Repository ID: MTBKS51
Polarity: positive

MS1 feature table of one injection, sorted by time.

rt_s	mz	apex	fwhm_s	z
1019	526.507	1.2e2	6	-
1019	557.445	1.1e2	11	-
1019	463.380	1.0e2	13	-
1019	501.384	9.0e1	2	-
1019	537.149	8.8e1	8	-
1019	448.373	6.2e1	3	-
1019	102.090	5.7e1	5	-
1020	598.521	1.3e2	6	-
1020	577.515	1.2e2	6	-
1020	637.602	8.0e1	3	-
1020	661.613	7.4e1	5	-
1020	570.576	4.9e1	4	-
1020	660.598	1.4e2	5	-
1020	662.613	1.3e2	9	-
1020	627.518	1.1e2	6	-
1020	487.362	1.0e2	8	-
1020	502.408	7.3e1	6	-
1020	266.168	7.2e1	4	-
1020	754.636	6.2e1	5	-
1020	146.978	5.7e1	3	-
1021	493.420	1.1e2	4	-
1021	559.460	1.0e2	9	-
1021	569.443	9.1e1	18	-
1021	667.555	8.5e1	6	-
1021	250.173	7.6e1	4	-
1021	175.147	7.1e1	3	-
1021	666.655	6.7e1	4	-
1021	716.532	6.3e1	8	-
1021	209.155	5.0e1	3	-
1021	649.604	1.2e2	6	-
1021	703.528	1.2e2	15	-
1021	629.519	1.1e2	6	-
1021	226.178	9.7e1	5	-
1021	406.317	9.4e1	6	-
1021	595.472	8.9e1	14	-
1021	322.305	8.2e1	4	-
1021	384.342	7.6e1	6	-
1021	597.486	7.4e1	3	-
1021	352.310	6.6e1	3	-
1021	707.477	5.1e1	7	-
1022	684.575	1.3e2	12	-
1022	626.526	1.2e2	8	-
1022	624.611	1.1e2	6	-
1022	645.472	5.6e1	9	-
1022	211.166	5.5e1	4	-
1022	659.605	5.2e1	3	-
1022	642.550	1.3e2	8	-
1022	533.453	1.1e2	5	-
1022	477.395	1.1e2	22	-
1022	568.455	1.1e2	13	-
1022	436.371	9.3e1	20	-
1022	685.562	9.1e1	6	-
1022	690.639	9.0e1	9	-
1022	423.346	8.9e1	8	-
1022	474.379	7.5e1	6	-
1022	704.674	7.2e1	13	-
1022	575.406	6.6e1	10	-
1022	460.362	6.4e1	6	-
1022	434.360	5.4e1	8	-
1022	758.571	5.1e1	6	-
1022	825.659	3.6e1	4	-
1023	519.443	1.2e2	7	-
1023	599.490	1.1e2	10	-
1023	490.415	1.0e2	9	-
1023	611.494	1.0e2	5	-
1023	682.593	1.0e2	5	-
1023	541.434	8.5e1	8	-
1023	694.658	8.3e1	5	-
1023	660.474	7.0e1	10	-
1023	689.638	6.3e1	6	-
1023	581.453	6.2e1	4	-
1023	761.186	6.2e1	3	-
1023	555.550	6.0e1	6	-
1023	954.590	5.8e1	5	-
1023	433.343	5.7e1	3	-
1023	802.610	5.2e1	5	-
1023	589.414	4.8e1	4	-
1023	584.592	4.7e1	10	-
1023	467.339	4.6e1	4	-
1023	556.563	4.4e1	3	-
1023	535.478	1.2e2	4	-
1023	631.560	1.2e2	7	-
1023	674.618	1.2e2	10	-
1023	518.444	1.1e2	10	-
1023	657.544	1.1e2	2	-
1023	503.411	1.1e2	17	-
1023	627.507	1.1e2	8	-
1023	569.457	1.0e2	17	-
1023	486.379	7.6e1	9	-
1023	705.497	6.2e1	5	-
1023	754.616	5.7e1	4	-
1023	569.574	5.5e1	5	-
1024	561.487	1.4e2	21	-
1024	595.572	1.3e2	17	-
1024	511.471	9.9e1	5	-
1024	501.398	8.7e1	6	-
1024	354.284	7.4e1	5	-
1024	541.424	7.2e1	8	-
1024	688.497	7.1e1	5	-
1024	611.608	6.5e1	11	-
1024	426.386	5.5e1	4	-
1024	369.310	5.1e1	10	-
1024	784.615	4.5e1	6	-
1024	642.563	1.4e2	6	-
1024	587.475	1.4e2	8	-
1024	492.427	1.4e2	8	-
1024	455.383	1.2e2	7	-
1024	530.437	1.2e2	20	-
1024	451.383	1.1e2	9	-
1024	379.299	1.1e2	8	-
1024	527.407	1.0e2	6	-
1024	437.366	1.0e2	18	-
1024	467.416	9.8e1	8	-
1024	616.448	9.7e1	13	-
1024	449.363	9.3e1	4	-
1024	726.614	9.2e1	6	-
1024	448.370	8.2e1	4	-
1024	597.595	7.6e1	7	-
1024	420.336	7.3e1	4	-
1024	705.658	6.6e1	4	-
1024	644.457	5.9e1	4	-
1025	478.413	1.2e2	10	-
1025	475.380	1.1e2	10	-
1025	641.520	1.1e2	6	-
1025	609.592	9.5e1	5	-
1025	380.315	9.4e1	6	-
1025	481.320	8.7e1	3	-
1025	435.355	8.4e1	18	-
1025	395.329	7.8e1	7	-
1025	381.310	7.2e1	21	-
1025	689.505	6.0e1	3	-
1025	542.542	5.2e1	4	-
1025	412.361	4.9e1	5	-
1025	103.958	4.1e1	3	-
1025	547.476	1.1e2	11	-
1025	759.191	1.1e2	7	-
1025	459.336	1.1e2	4	-
1025	516.432	1.0e2	6	-
1025	462.378	9.5e1	5	-
1025	394.328	8.0e1	21	-
1025	533.350	7.9e1	4	-
1025	484.470	7.4e1	6	-
1025	514.410	6.7e1	4	-
1025	500.400	6.7e1	8	-
1025	570.572	6.6e1	15	-
1025	706.692	5.7e1	5	-
1025	349.279	5.5e1	3	-
1025	427.380	4.9e1	12	-
1025	612.165	4.8e1	6	-
1025	772.566	4.2e1	3	-
1025	801.600	3.6e1	5	-
1026	613.500	1.3e2	11	-
1026	543.433	1.3e2	18	-
1026	335.268	1.1e2	6	-
1026	511.483	9.0e1	14	-
1026	540.422	8.5e1	3	-
1026	471.351	7.3e1	35	-
1026	660.485	6.9e1	4	-
1026	313.232	6.6e1	7	-
1026	336.288	5.6e1	6	-
1026	755.608	4.8e1	4	-
1026	717.517	4.6e1	5	-
1026	446.363	4.5e1	3	-
1026	512.500	1.3e2	35	-
1026	633.570	1.2e2	6	-
1026	661.609	9.9e1	4	-
1026	704.663	7.8e1	6	-
1026	672.508	7.7e1	14	-
1026	352.294	5.2e1	7	-
1026	772.210	4.7e1	9	-
1027	466.416	1.2e2	5	-
1027	493.429	1.2e2	21	-
1027	585.468	1.2e2	5	-
1027	633.579	1.2e2	8	-
1027	465.394	1.1e2	38	-
1027	498.491	9.4e1	14	-
1027	788.592	6.9e1	3	-
1027	368.300	5.8e1	11	-
1027	652.499	5.0e1	6	-
1027	658.486	1.3e2	7	-
1027	504.428	1.2e2	33	-
1027	539.509	1.2e2	16	-
1027	491.406	1.2e2	6	-
1027	623.593	1.1e2	8	-
1027	638.630	1.0e2	4	-
1027	569.556	7.9e1	10	-
1027	718.676	6.7e1	5	-
1027	784.631	5.6e1	3	-
1027	513.497	5.2e1	9	-
1027	542.552	4.7e1	6	-
1027	528.533	4.4e1	7	-
1027	833.604	4.4e1	2	-
1028	672.611	1.1e2	20	-
1028	703.517	1.1e2	6	-
1028	501.392	8.8e1	12	-
1028	637.618	8.4e1	7	-
1028	474.372	7.2e1	4	-
1028	623.489	6.5e1	4	-
1028	403.293	5.9e1	9	-
1028	377.299	5.3e1	8	-
